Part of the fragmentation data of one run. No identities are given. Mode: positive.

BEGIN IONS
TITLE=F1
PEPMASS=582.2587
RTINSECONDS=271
227.1730 14
229.1516 31
251.1468 19
268.1711 40
286.1826 27
314.1765 75
388.2147 21
406.2253 100
407.2298 34
582.2587 27
END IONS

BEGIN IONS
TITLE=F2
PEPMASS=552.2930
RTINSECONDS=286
86.0878 5
104.0989 37
124.9930 5
184.0690 100
185.0727 10
534.2836 10
552.2922 36
END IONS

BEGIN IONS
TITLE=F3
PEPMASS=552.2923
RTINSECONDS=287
86.0879 5
104.0991 34
184.0693 100
185.0734 5
258.1078 6
534.2864 11
552.2926 38
END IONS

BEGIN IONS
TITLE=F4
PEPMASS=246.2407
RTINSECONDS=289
88.0669 10
102.0828 7
106.0794 7
184.2008 3
202.2148 4
228.2311 25
229.2375 2
246.2403 100
END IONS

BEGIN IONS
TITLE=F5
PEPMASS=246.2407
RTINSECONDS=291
88.0674 15
102.0811 5
105.0620 4
106.0791 19
202.2134 10
228.2298 26
246.2400 100
END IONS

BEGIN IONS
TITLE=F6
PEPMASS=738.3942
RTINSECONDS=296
86.0868 9
120.0745 8
173.1249 11
201.1213 11
215.1357 100
216.1383 12
244.0942 4
328.2245 10
362.1736 5
490.1608 5
END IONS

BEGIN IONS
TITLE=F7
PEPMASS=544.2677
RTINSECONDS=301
541.2365 6
542.2390 4
544.2676 100
END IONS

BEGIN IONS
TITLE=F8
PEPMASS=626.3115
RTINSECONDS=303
162.0177 5
179.0442 12
308.0872 4
541.0099 15
559.0222 4
623.0302 100
624.0335 26
END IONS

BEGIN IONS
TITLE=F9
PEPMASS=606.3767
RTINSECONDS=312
104.0990 35
184.0693 100
185.0727 6
588.3666 45
589.3707 16
606.3769 6
END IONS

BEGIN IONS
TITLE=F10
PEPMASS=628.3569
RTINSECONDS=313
104.0989 23
162.0152 8
179.0439 9
445.2880 26
510.2617 11
551.2737 41
552.2793 7
569.2861 100
570.2880 30
628.3559 19
END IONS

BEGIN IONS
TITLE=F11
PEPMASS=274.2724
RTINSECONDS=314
88.0671 14
102.0844 5
106.0788 7
107.0822 1
212.2380 1
230.2475 5
256.2611 17
257.2639 3
274.2727 100
END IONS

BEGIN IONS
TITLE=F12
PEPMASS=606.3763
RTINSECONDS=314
104.0990 27
184.0695 100
185.0717 4
588.3674 31
589.3687 11
606.3752 5
END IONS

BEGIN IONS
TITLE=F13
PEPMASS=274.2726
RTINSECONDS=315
88.0665 9
102.0827 4
106.0784 9
107.0825 1
212.2356 1
230.2459 5
256.2621 18
257.2642 3
274.2724 100
END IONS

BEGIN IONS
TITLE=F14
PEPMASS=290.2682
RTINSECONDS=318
88.0664 11
118.0802 5
242.2451 100
243.2479 8
290.2679 37
END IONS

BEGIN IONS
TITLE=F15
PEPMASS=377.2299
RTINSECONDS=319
104.9611 20
111.1082 5
121.0950 6
122.9697 15
135.1142 4
149.0931 6
359.1921 24
375.2106 10
377.2244 100
END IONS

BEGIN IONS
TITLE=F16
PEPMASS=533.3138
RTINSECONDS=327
145.0946 5
159.1110 5
213.1602 5
255.2079 5
399.3253 100
400.3292 32
401.3318 5
417.3350 17
418.3398 5
END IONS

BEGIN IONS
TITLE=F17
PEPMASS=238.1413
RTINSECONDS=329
109.0576 12
136.1062 26
148.0691 16
149.0769 4
150.1233 5
178.1184 100
179.1212 12
238.1393 8
END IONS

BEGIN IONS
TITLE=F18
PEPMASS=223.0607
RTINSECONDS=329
118.9918 8
133.0060 6
169.0280 6
190.9979 57
191.9956 14
207.0285 94
208.0282 14
209.0081 100
210.0084 8
211.0002 7
END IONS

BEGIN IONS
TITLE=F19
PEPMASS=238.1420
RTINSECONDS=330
109.0570 12
119.0778 5
136.1062 20
137.0895 10
148.0699 12
178.1183 100
179.1220 12
238.1422 8
END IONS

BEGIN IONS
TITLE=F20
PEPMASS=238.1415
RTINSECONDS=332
109.0572 13
119.0781 6
136.1057 28
137.0899 4
148.0705 15
150.1217 5
178.1189 100
179.1219 13
238.1420 7
END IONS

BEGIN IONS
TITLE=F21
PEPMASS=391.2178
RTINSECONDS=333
83.0775 5
97.0572 3
97.0935 3
102.9442 6
104.9602 15
122.9714 12
135.1101 3
373.2083 18
374.2082 5
391.2183 100
END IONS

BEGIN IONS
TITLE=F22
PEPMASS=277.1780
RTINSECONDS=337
81.0605 17
109.0585 12
125.0544 6
131.0795 6
133.0939 6
137.0534 100
138.0559 9
145.0914 4
151.0699 11
161.0895 5
END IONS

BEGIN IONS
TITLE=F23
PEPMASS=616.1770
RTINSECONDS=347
439.3163 3
540.0007 4
555.1694 4
557.1638 35
558.1689 18
559.1757 4
613.3178 10
614.1796 12
614.3190 4
616.1755 100
END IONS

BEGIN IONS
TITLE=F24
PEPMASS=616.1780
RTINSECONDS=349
128.9472 2
359.2930 3
498.1494 4
540.0204 3
555.1608 2
557.1646 38
558.1663 13
559.1665 2
614.1849 7
616.1777 100
END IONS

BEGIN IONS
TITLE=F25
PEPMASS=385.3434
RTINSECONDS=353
84.0715 43
85.0768 5
95.0824 5
129.0962 58
130.0798 100
147.1067 37
385.3418 28
END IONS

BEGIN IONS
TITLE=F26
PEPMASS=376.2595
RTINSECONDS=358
208.1412 7
209.1251 22
218.1263 10
275.1751 14
292.2009 31
293.1865 19
302.1854 38
303.1882 7
358.2490 3
376.2590 100
END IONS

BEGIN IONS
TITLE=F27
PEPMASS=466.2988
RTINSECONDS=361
121.0941 19
126.0151 100
135.1108 27
149.1272 30
163.1433 19
184.0696 34
208.0604 26
323.2723 40
341.2832 55
466.2982 61
END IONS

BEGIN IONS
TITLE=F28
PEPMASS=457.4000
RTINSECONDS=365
104.0985 8
116.0634 44
158.0771 23
175.1130 6
184.0690 4
380.3151 21
381.3177 6
398.3263 40
399.3311 10
457.4001 100
END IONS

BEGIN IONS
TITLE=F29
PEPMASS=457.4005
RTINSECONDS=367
104.0993 9
116.0635 39
158.0782 15
175.1134 6
184.0688 9
380.3179 22
381.3181 9
398.3250 27
399.3301 11
457.3992 100
END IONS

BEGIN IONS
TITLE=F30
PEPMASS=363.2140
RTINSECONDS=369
95.0772 5
123.0717 12
179.1367 6
361.2315 7
363.2118 100
END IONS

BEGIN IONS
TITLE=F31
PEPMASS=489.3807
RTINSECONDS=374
86.0874 6
104.0993 26
116.0633 5
124.9932 6
158.0889 9
175.1142 8
184.0695 100
311.2577 5
476.3161 4
489.3801 32
END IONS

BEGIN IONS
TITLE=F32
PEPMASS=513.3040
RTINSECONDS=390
86.0870 5
104.0990 27
146.9761 20
184.0693 7
313.2728 22
459.2483 89
513.3030 100
END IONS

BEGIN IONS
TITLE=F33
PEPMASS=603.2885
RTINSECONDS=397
104.0984 22
155.0049 43
187.1429 26
199.1451 23
201.1603 22
267.2091 55
285.2191 100
286.2232 25
377.2706 60
378.2683 25
END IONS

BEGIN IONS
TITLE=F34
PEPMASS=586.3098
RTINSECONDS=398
104.0993 27
146.9755 22
184.0687 27
313.2704 13
459.2476 100
460.2511 20
491.3455 10
518.3272 43
519.3266 14
583.4178 11
END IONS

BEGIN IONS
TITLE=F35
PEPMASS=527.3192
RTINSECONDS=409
104.0989 3
146.9764 1
173.0162 1
184.0693 2
327.2869 1
339.2900 10
340.2922 4
471.2861 4
473.2643 5
527.3190 100
END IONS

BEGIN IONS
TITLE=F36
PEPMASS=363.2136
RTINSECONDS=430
158.9577 6
361.2417 16
363.2129 100
END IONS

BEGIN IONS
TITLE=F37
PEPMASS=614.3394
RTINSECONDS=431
104.0992 38
146.9749 16
341.3037 16
465.2414 9
487.2802 100
488.2843 36
489.2878 9
546.3532 48
547.3560 20
548.3563 9
END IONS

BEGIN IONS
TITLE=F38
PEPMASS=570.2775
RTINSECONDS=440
124.9301 5
465.2353 93
466.2382 32
483.2452 100
484.2501 18
485.2501 7
512.2738 14
513.2928 7
570.2764 8
END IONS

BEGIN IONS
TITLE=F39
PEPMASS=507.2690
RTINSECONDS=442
86.0888 12
104.0992 84
124.9938 20
175.0816 10
176.9867 16
184.0696 100
194.9985 44
240.0967 11
313.2731 34
507.2633 28
END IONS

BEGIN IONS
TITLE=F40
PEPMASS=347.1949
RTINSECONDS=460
123.0746 3
133.0952 3
240.2660 4
241.2691 3
345.2693 3
347.1947 100
END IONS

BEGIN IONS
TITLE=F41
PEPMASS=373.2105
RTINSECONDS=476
95.0770 4
179.1398 12
371.2811 4
373.2100 100
END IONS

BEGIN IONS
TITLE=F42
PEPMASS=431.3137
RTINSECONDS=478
118.0787 17
119.0780 9
131.0796 10
145.0938 10
159.1110 9
167.0964 7
313.2525 8
373.2114 17
428.2554 5
431.3133 100
END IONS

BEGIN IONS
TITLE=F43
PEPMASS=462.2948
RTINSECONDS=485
147.9995 7
176.0631 5
447.2240 5
459.2473 12
460.3027 5
462.2951 100
END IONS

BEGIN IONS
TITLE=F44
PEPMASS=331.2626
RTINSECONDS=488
95.0772 57
105.0623 74
119.0784 94
121.0943 65
133.0947 89
135.1109 55
147.1112 61
161.1268 68
175.1434 58
331.2622 100
END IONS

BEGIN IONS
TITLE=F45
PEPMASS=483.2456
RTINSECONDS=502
124.9306 28
142.9419 8
465.2356 100
466.2390 23
483.2456 37
END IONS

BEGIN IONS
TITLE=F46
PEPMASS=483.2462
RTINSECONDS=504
124.9309 25
142.9423 16
198.9715 4
414.2955 16
465.2354 100
466.2399 32
483.2457 45
END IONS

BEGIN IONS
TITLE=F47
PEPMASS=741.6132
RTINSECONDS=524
116.0638 7
265.2521 3
282.2756 2
378.2965 9
380.3160 35
381.3213 9
439.3915 7
440.3947 2
739.6013 2
741.6141 100
END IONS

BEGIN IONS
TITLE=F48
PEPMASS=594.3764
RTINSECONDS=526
88.0298 8
155.0056 8
173.0169 15
184.8875 11
320.8641 7
335.3305 16
409.3660 100
410.3708 29
422.3580 18
533.2532 9
END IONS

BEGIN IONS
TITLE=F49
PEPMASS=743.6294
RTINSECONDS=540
116.0635 7
184.0688 5
265.2530 3
378.3018 7
380.3162 59
381.3201 8
439.3907 11
440.3930 3
741.6137 57
743.6290 100
END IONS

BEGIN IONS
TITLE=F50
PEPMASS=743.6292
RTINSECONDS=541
116.0634 8
378.3016 3
380.3157 43
381.3179 11
382.3227 3
439.3893 9
440.3884 3
741.6108 25
743.6291 100
END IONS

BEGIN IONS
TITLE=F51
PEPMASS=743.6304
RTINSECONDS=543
116.0636 8
380.3157 45
381.3182 10
439.3898 10
440.3918 3
741.6136 14
743.6296 100
END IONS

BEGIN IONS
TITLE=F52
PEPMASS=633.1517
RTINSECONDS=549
184.8864 5
357.0675 3
631.4346 2
633.1511 100
END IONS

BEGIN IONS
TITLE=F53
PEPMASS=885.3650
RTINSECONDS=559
119.0785 69
495.1344 10
649.2121 24
689.2432 31
690.2459 14
767.2897 52
768.2925 28
807.3217 36
808.3256 17
885.3679 100
END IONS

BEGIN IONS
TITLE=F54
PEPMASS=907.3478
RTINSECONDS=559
284.8133 1
515.2029 1
738.5513 3
739.5549 1
907.3497 100
END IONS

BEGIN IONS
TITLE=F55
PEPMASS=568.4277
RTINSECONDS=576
119.0784 53
133.0944 55
145.0957 100
147.1116 45
157.0958 59
159.1119 52
171.1127 56
173.1275 42
197.1284 48
209.1290 48
END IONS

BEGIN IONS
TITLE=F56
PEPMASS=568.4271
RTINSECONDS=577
119.0787 61
121.0949 42
133.0949 64
145.0956 100
147.1112 40
157.0962 48
159.1120 45
171.1126 46
173.1278 42
209.1292 44
END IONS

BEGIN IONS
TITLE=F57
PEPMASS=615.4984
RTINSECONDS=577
133.0949 7
175.1429 7
187.1434 8
201.1614 14
267.2091 13
285.2205 17
313.2729 100
314.2783 19
359.2576 12
615.4989 7
END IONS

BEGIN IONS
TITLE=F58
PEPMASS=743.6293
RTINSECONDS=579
116.0642 8
184.0697 5
336.3287 2
380.3146 49
381.3185 14
439.3905 8
440.3930 3
740.5662 6
741.6108 9
743.6307 100
END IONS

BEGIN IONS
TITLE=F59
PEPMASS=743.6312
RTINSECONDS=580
116.0636 9
184.0684 2
265.2515 4
380.3156 43
381.3223 12
398.3289 2
439.3875 11
740.5651 6
741.6130 7
743.6305 100
END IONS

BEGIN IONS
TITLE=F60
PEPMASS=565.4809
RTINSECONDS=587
81.0606 6
109.0931 6
123.1105 8
135.1101 5
219.2087 6
237.2185 11
300.2872 5
311.2572 100
312.2613 22
547.4744 13
END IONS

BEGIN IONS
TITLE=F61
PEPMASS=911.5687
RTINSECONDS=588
190.8983 1
657.3486 6
658.3548 2
659.3527 1
743.6232 1
749.5253 1
911.5699 100
END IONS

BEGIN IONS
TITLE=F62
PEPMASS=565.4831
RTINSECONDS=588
81.0604 11
95.0766 9
135.1093 9
237.2179 13
282.2753 9
300.2918 10
310.3103 9
311.2579 100
312.2607 27
547.4766 13
END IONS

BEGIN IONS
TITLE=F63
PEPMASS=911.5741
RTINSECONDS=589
575.3550 2
584.5555 2
657.3475 11
658.3475 3
744.6303 1
911.5688 100
END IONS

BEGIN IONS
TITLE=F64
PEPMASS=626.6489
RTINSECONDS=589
190.8993 17
382.3356 8
415.9773 7
456.9963 6
478.9897 6
541.0079 19
542.0143 8
623.0317 100
624.0327 79
625.0431 10
END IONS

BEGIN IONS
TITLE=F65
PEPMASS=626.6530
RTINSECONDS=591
190.8976 13
476.9955 6
477.9908 6
478.9874 5
541.0064 17
542.0115 10
559.0197 6
623.0323 100
624.0351 100
625.0345 12
END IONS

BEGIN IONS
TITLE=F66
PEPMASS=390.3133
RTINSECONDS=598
109.0563 18
123.0732 23
135.0740 72
149.0900 34
177.1240 99
179.1394 30
205.1555 100
333.2425 53
361.2719 61
362.2765 24
END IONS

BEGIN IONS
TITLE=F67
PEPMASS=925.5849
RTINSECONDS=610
190.9013 2
284.8130 2
657.3370 3
671.3697 3
925.5873 100
END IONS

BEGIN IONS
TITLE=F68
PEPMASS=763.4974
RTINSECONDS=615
190.8979 2
311.2563 3
312.2642 1
509.2746 17
510.2771 7
587.4797 2
595.5043 2
761.5626 2
763.4968 100
END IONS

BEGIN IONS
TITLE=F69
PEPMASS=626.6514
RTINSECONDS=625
190.8975 51
288.9962 7
325.2703 7
456.9962 7
477.0010 8
540.0063 7
541.0052 13
623.0308 100
624.0340 77
625.0453 9
END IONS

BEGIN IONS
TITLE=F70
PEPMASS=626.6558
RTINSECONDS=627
190.8982 34
208.9115 6
269.2230 5
325.2785 5
394.9692 5
541.0125 23
542.0074 10
623.0313 100
624.0316 58
625.0367 12
END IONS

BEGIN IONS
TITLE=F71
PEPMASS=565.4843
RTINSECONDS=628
97.0925 7
237.2176 9
282.2773 8
300.2857 10
308.2977 11
310.3075 8
311.2575 100
312.2605 19
313.2702 11
547.4680 15
END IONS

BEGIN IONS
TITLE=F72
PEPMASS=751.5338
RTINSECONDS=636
80.9374 2
495.2936 11
496.2960 4
497.3081 8
498.3107 3
709.3795 3
710.3828 2
711.3781 2
749.5161 8
751.5323 100
END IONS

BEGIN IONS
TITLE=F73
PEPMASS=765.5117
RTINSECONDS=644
90.9684 4
226.9488 3
483.2931 3
509.2727 17
510.2746 3
511.2889 15
589.4752 5
590.4878 3
763.5275 18
765.5118 100
END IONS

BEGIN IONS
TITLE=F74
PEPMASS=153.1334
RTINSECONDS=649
96.0717 14
98.0748 4
111.0844 7
125.1010 9
153.1334 100
END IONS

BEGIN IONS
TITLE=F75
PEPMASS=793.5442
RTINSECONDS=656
158.9598 4
226.9489 8
511.2888 7
537.3001 8
538.3024 7
539.3101 4
558.4816 15
559.4841 5
791.5536 8
793.5433 100
END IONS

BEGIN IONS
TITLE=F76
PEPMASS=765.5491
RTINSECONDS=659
146.9054 1
226.9494 9
497.3056 10
498.3080 5
509.3088 13
510.3121 3
637.4766 3
763.4778 2
763.5315 7
765.5479 100
END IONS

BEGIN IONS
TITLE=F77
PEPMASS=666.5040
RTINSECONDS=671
90.9675 19
158.9600 52
200.9486 5
226.9496 100
227.9531 5
228.9540 4
362.9292 8
598.5201 27
599.5195 12
663.4914 5
END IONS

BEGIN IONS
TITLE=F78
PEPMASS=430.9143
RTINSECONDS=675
90.9676 62
158.9594 100
165.0871 6
184.8849 7
226.9489 44
361.1154 6
END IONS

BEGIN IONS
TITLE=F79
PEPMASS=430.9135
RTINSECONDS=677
90.9679 78
158.9595 100
226.9486 45
361.1115 5
429.2837 6
429.3094 8
END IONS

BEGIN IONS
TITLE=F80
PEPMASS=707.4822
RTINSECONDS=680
90.9672 6
200.9497 10
639.4955 100
640.4993 45
641.5005 8
END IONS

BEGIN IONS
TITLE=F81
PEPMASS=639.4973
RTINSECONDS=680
158.9581 7
184.8875 5
200.9478 20
226.9496 9
227.9563 5
572.5043 6
639.4960 100
END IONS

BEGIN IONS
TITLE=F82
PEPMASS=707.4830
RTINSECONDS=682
200.9488 15
226.9476 7
336.9215 6
639.4987 100
640.4997 46
641.5045 10
END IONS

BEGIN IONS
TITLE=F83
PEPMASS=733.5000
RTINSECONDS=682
90.9672 7
158.9587 22
226.9491 55
362.9265 7
663.4959 7
665.5122 100
666.5170 51
667.5146 12
END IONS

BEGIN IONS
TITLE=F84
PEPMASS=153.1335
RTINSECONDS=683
96.0719 8
98.0761 3
111.0833 10
112.0946 3
125.1013 9
153.1333 100
END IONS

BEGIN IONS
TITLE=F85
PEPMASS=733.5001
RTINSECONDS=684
90.9686 9
158.9599 32
226.9492 100
294.9379 5
362.9245 9
663.4920 6
665.5121 47
666.5152 25
667.5177 10
END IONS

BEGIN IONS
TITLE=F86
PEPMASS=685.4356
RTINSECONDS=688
685.4359 100
END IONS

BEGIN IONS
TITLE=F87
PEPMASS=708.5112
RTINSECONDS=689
495.2670 97
496.2727 32
551.3295 98
552.3311 45
607.3913 100
608.3951 45
639.4950 75
640.4949 24
663.4556 83
664.4560 43
END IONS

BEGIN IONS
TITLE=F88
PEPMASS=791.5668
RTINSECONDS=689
124.0797 5
158.9605 4
216.9208 9
226.9488 22
352.8974 5
509.3098 20
510.3103 4
523.3229 6
665.5163 3
791.5654 100
END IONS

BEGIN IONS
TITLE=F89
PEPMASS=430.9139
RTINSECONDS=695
90.9672 76
158.9588 100
226.9488 42
361.1141 5
END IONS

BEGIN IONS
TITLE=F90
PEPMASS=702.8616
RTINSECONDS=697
90.9688 9
158.9590 26
226.9490 100
227.9530 5
294.9362 4
362.9268 16
430.9116 4
END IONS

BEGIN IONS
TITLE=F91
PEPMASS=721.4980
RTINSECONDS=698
158.9609 11
216.9193 8
226.9479 19
586.5180 13
650.5684 8
651.5773 7
653.5110 100
654.5137 50
655.5189 13
685.4359 25
END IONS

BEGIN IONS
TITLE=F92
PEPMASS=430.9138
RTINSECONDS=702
90.9678 76
158.9587 100
226.9485 39
END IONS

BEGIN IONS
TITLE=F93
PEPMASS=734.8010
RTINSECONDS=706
90.9682 7
158.9589 26
226.9481 100
227.9537 6
362.9249 15
430.9185 5
665.5103 11
667.5283 37
668.5294 16
669.5272 4
END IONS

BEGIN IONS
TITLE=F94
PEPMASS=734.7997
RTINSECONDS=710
90.9675 12
158.9586 20
226.9491 100
294.9367 6
362.9236 13
430.9149 5
665.5120 34
666.5139 10
667.5235 14
668.5311 8
END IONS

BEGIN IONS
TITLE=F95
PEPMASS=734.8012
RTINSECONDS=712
90.9677 10
158.9584 27
226.9492 100
294.9362 4
362.9260 13
430.9108 7
665.5104 5
667.5291 12
END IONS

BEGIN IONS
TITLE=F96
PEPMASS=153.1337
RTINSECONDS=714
96.0727 11
98.0753 4
111.0832 4
123.0857 2
124.0892 2
125.1009 7
153.1331 100
END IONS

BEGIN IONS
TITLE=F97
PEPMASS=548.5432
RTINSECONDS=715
205.1544 5
225.0354 5
252.2676 12
264.2672 100
265.2701 29
282.2778 16
347.0950 7
533.3060 5
548.5397 6
END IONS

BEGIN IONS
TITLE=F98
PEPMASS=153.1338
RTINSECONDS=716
96.0724 11
98.0735 3
111.0857 7
123.0863 2
125.1011 11
137.0980 2
153.1335 100
END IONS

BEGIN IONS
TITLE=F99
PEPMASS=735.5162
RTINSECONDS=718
90.9674 7
158.9592 12
226.9483 37
362.9234 4
665.5084 6
667.5259 100
668.5306 47
669.5314 9
END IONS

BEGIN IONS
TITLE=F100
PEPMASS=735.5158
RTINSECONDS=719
226.9483 16
667.5285 100
668.5308 43
669.5353 10
END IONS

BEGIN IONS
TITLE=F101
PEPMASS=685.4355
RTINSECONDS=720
90.9668 6
158.9616 7
226.9481 22
240.9711 5
683.5719 6
683.6236 5
685.4364 100
END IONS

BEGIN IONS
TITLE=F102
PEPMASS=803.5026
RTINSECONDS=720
90.9694 5
158.9601 12
226.9484 71
362.9268 15
430.9138 8
667.5269 100
668.5336 51
669.5325 10
END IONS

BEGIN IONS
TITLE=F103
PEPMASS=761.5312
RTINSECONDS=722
158.9590 9
216.9192 14
226.9491 48
352.8971 6
362.9259 7
691.5222 5
693.5419 100
694.5454 46
695.5534 21
696.5610 5
END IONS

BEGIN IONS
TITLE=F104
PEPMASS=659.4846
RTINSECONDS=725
90.9678 8
158.9598 9
216.9203 4
226.9481 8
588.5325 27
589.4844 12
589.5353 10
591.4962 100
592.4993 47
593.5009 12
END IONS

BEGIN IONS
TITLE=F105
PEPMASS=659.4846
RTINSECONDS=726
90.9681 5
226.9492 6
588.5331 29
589.4826 15
589.5402 14
590.4885 5
591.4972 100
592.4977 35
593.5047 9
END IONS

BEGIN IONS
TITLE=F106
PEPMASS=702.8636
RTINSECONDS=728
90.9678 7
158.9591 19
226.9490 100
227.9541 6
294.9371 5
362.9278 16
430.9099 5
END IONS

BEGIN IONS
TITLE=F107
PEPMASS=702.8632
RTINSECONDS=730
90.9686 9
158.9593 26
226.9489 100
294.9365 6
362.9239 11
430.9116 5
END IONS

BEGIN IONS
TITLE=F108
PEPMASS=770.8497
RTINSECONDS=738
90.9676 5
158.9583 23
226.9491 100
227.9519 5
294.9373 8
362.9265 24
430.9134 9
704.6177 9
END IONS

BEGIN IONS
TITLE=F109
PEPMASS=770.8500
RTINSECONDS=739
90.9674 6
158.9587 20
226.9486 100
294.9374 6
362.9251 16
430.9156 8
704.6179 8
END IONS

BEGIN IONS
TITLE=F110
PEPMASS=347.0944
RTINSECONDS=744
254.2463 5
347.0931 100
END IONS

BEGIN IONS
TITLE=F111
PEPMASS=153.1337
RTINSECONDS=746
96.0727 10
110.0250 6
111.0831 5
125.1012 10
153.1328 100
END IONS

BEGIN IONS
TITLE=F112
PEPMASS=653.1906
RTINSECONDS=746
158.9586 22
174.9483 11
200.9485 34
226.9486 46
242.9384 6
310.9255 11
336.9256 14
347.0938 29
404.9120 8
653.1909 100
END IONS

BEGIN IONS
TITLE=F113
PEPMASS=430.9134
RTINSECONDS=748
90.9677 72
158.9589 100
226.9484 42
END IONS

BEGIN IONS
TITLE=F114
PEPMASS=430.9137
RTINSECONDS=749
90.9677 79
158.9590 100
226.9483 45
END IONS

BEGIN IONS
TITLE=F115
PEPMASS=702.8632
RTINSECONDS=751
90.9680 6
158.9597 24
226.9487 100
227.9534 4
362.9248 14
430.9126 7
END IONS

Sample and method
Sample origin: Kyphosus vaigiensis
Instrument: maXis
Preparation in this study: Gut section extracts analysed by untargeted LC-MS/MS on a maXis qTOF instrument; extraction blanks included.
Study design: Untargeted metabolomics of gut sections from Kyphosus fish fed monodiets of seaweeds (Sargassum, Gracilaria or a mixture) in captivity, compared with wild-caught fish. The design compares diets and gut sections.
Treatment: Gracilaria diet
Setting: farmed
Material: gut (foregut or midgut)
Title: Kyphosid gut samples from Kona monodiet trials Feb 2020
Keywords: fish, seaweed, digestion, metabolomics
